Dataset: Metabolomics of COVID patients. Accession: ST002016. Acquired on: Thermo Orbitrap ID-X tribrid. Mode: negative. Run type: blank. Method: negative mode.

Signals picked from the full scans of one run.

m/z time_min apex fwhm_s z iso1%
235.9241 0.70 1.4e4 4 - -
308.8518 0.70 1.4e4 4 - -
158.9750 0.71 4.1e5 4 1 9
190.9241 0.71 3.6e5 11 - -
192.9244 0.71 3.5e5 5 1 4
149.9334 0.71 3.5e5 4 - -
146.9201 0.71 2.7e5 4 - -
147.9179 0.71 1.5e5 4 - -
307.9001 0.71 1.4e5 3 - -
341.8495 0.71 1.0e5 3 - -
342.8472 0.71 1.0e5 3 - -
339.8492 0.71 6.4e4 3 - -
288.9299 0.71 6.2e4 3 1 20
102.9313 0.71 6.0e4 4 - -
306.9022 0.71 5.9e4 3 - -
272.9527 0.71 5.2e4 3 1 27
338.8515 0.71 5.2e4 3 - -
340.8517 0.71 4.7e4 3 - -
304.9019 0.71 4.6e4 3 - -
130.9807 0.71 4.6e4 4 - -
343.8450 0.71 4.0e4 3 - -
377.8354 0.71 3.8e4 9 - -
314.8532 0.71 3.7e4 3 - -
148.9356 0.71 3.3e4 5 - -
343.8857 0.71 3.3e4 4 - -
309.8976 0.71 2.1e4 3 - -
230.9036 0.71 2.1e4 4 - -
313.8554 0.71 2.1e4 3 - -
104.9267 0.71 2.0e4 5 - -
458.7748 0.71 2.0e4 2 - -
297.8714 0.71 1.9e4 2 - -
263.9113 0.71 1.8e4 2 - -
308.8979 0.71 1.6e4 4 - -
374.8882 0.71 1.5e4 3 - -
139.9049 0.71 1.4e4 4 - -
406.8375 0.71 1.4e4 4 - -
150.9310 0.71 1.4e4 5 - -
193.9222 0.72 4.5e5 4 1 2
378.8332 0.72 5.8e4 4 - -
251.8796 0.72 2.4e4 4 - -
183.8937 0.72 2.4e4 4 - -
311.8549 0.72 2.2e4 3 - -
391.8634 0.72 1.8e4 4 - -
379.8308 0.72 1.7e4 5 - -
409.8358 0.72 1.6e4 4 - -
390.8655 0.72 1.6e4 5 - -
91.9294 0.72 1.6e4 3 - -
332.8189 0.72 1.6e4 2 - -
410.8332 0.72 1.4e4 4 - -
173.9223 0.73 1.8e5 30 - -
129.9335 0.73 1.4e5 29 1 12
443.8722 0.73 2.4e4 3 - -
475.8217 0.73 1.5e4 4 - -
261.9082 0.73 2.4e5 4 - -
226.9609 0.73 2.1e5 4 1 10
242.9379 0.73 1.4e5 3 - -
260.9103 0.73 1.1e5 5 - -
132.9205 0.73 4.3e4 14 - -
446.8192 0.73 4.0e4 4 - -
478.8194 0.73 2.8e4 3 1 28
445.8214 0.73 2.5e4 7 - -
217.9193 0.73 2.4e4 4 - -
477.8217 0.73 2.1e4 3 - -
147.9436 0.73 2.1e4 30 - -
206.9680 0.73 2.0e4 9 - -
98.9047 0.73 1.7e4 5 - -
459.8491 0.73 1.5e4 3 - -
411.8718 0.73 1.4e4 5 - -
397.8801 0.74 3.5e5 4 1 5
329.8941 0.74 1.5e5 4 1 6
328.8962 0.74 1.1e5 5 - -
132.8649 0.74 9.5e4 8 - -
362.9327 0.74 9.5e4 4 1 12
294.9467 0.74 8.2e4 4 - -
326.8959 0.74 6.2e4 6 - -
134.8619 0.74 5.0e4 7 - -
330.8916 0.74 4.5e4 5 - -
262.9057 0.74 3.8e4 7 - -
299.9122 0.74 3.3e4 10 - -
430.9186 0.74 2.2e4 3 - -
136.8600 0.74 2.1e4 2 - -
465.8661 0.75 4.6e4 4 - -
464.8682 0.75 4.3e4 4 - -
398.8776 0.75 4.1e4 5 1 21
387.8514 0.75 1.7e4 4 - -
533.8524 0.75 1.7e4 3 - -
466.8636 0.75 1.5e4 4 - -
396.8823 0.76 1.2e5 4 - -
413.8538 0.76 5.0e4 4 - -
481.8398 0.76 1.7e4 4 - -
345.8676 0.76 1.7e4 5 - -
186.9252 0.76 1.5e4 7 - -
254.9111 0.76 1.5e4 5 - -
548.8283 0.76 1.5e4 4 - -
180.9690 0.76 5.8e5 5 1 2
316.9406 0.76 5.2e5 4 1 5
384.9268 0.76 2.6e5 3 1 5
452.9127 0.76 1.8e5 3 1 6
394.8821 0.76 1.2e5 5 - -
468.8862 0.76 1.2e5 3 1 8
400.9003 0.76 1.1e5 4 1 6
536.8726 0.76 8.6e4 3 1 6
520.8987 0.76 8.0e4 3 1 7
102.9546 0.76 7.3e4 9 - -
378.9098 0.76 6.5e4 6 - -
310.9239 0.76 5.8e4 8 - -
588.8851 0.76 4.1e4 3 - -
342.8649 0.76 3.8e4 5 - -
446.8956 0.76 3.7e4 6 - -
604.8585 0.76 3.6e4 3 - -
238.9262 0.76 3.2e4 5 - -
114.9873 0.76 3.0e4 6 - -
552.8462 0.76 2.8e4 3 - -
367.8983 0.76 2.7e4 5 - -
104.9516 0.76 2.5e4 7 - -
514.8815 0.76 2.0e4 4 - -
480.8418 0.76 2.0e4 4 - -
532.8546 0.76 2.0e4 5 - -
358.8386 0.76 1.9e4 5 - -
156.9719 0.76 1.7e4 5 - -
575.8509 0.76 1.7e4 4 - -
435.8843 0.76 1.4e4 5 - -
371.8926 0.77 1.8e5 6 - -
264.9284 0.77 1.7e5 4 1 5
332.9143 0.77 1.3e5 4 1 6
439.8785 0.77 1.1e5 5 1 10
365.8797 0.77 8.9e4 4 - -
507.8646 0.77 6.8e4 5 - -
157.0083 0.77 4.9e4 8 - -
484.8600 0.77 3.9e4 3 - -
387.8663 0.77 3.8e4 5 - -
462.8685 0.77 3.5e4 5 - -
252.8976 0.77 3.5e4 7 - -
523.8383 0.77 3.1e4 4 - -
412.8559 0.77 3.1e4 5 - -
416.8740 0.77 3.0e4 3 - -
320.8835 0.77 2.6e4 5 - -
530.8547 0.77 2.4e4 4 - -
433.8651 0.77 2.3e4 5 - -
348.8878 0.77 2.3e4 3 - -
501.8511 0.77 2.0e4 5 - -
410.8560 0.77 2.0e4 4 - -
306.9121 0.77 1.8e4 5 - -
449.8394 0.77 1.5e4 4 - -
280.9019 0.77 1.5e4 4 - -
426.8247 0.77 1.4e4 4 - -
344.8698 0.77 1.3e4 5 - -
128.9567 0.78 1.3e5 5 - -
455.8522 0.78 4.9e4 5 - -
274.8791 0.78 3.1e4 5 - -
196.9425 0.78 2.7e4 5 - -
345.8938 0.78 2.1e4 5 - -
381.8534 0.78 1.6e4 5 - -
200.9607 0.79 3.9e4 7 - -
297.8938 0.79 3.4e4 6 - -
413.8799 0.79 2.2e4 6 - -
397.8169 0.79 2.1e4 7 - -
556.8038 0.79 1.9e4 6 - -
343.8982 0.79 1.8e4 6 - -
184.9117 0.79 1.1e5 10 - -
134.8631 0.79 2.7e4 8 - -
334.9036 0.79 1.4e4 6 - -
114.9491 0.80 5.6e4 4 - -
242.9379 0.81 1.3e5 81 - -
488.8177 0.81 4.7e4 7 - -
458.9647 0.81 3.4e4 9 - -
136.8600 0.81 2.3e4 5 - -
511.8416 0.81 1.4e4 6 - -
375.8694 0.82 4.9e4 5 - -
443.8554 0.82 3.1e4 7 - -
492.7945 0.82 2.1e4 6 - -
459.8291 0.82 2.0e4 5 - -
174.9224 0.82 1.8e4 40 - -
154.9438 0.83 2.9e4 5 - -
183.9090 0.84 8.4e4 76 - -
75.0071 0.84 7.2e4 4 - -
353.8879 0.84 3.7e4 70 - -
379.8123 0.84 2.1e4 75 - -
240.8974 0.84 1.9e4 76 1 23
213.0445 0.84 1.5e4 4 - -
232.9194 0.84 1.4e4 5 - -
285.9021 0.85 1.6e5 74 - -
257.9078 0.85 9.1e4 77 - -
289.8789 0.85 4.9e4 6 - -
145.0586 0.85 4.3e4 5 - -
307.8835 0.85 2.6e4 75 - -
166.9067 0.85 2.3e4 47 - -
172.9540 0.85 2.2e4 5 - -
307.8890 0.85 2.0e4 4 - -
195.9087 0.85 2.0e4 70 - -
218.9584 0.85 1.8e4 5 - -
140.9830 0.85 1.5e4 10 - -
240.8653 0.85 1.4e4 14 - -
100.9314 0.85 7.1e5 4 - -
239.8976 0.85 3.1e5 74 - -
335.8833 0.85 7.0e4 6 1 13
124.0046 0.85 3.8e4 4 - -
230.9506 0.85 2.7e4 74 - -
237.9023 0.85 1.6e4 72 - -
161.0419 0.86 4.0e4 6 - -
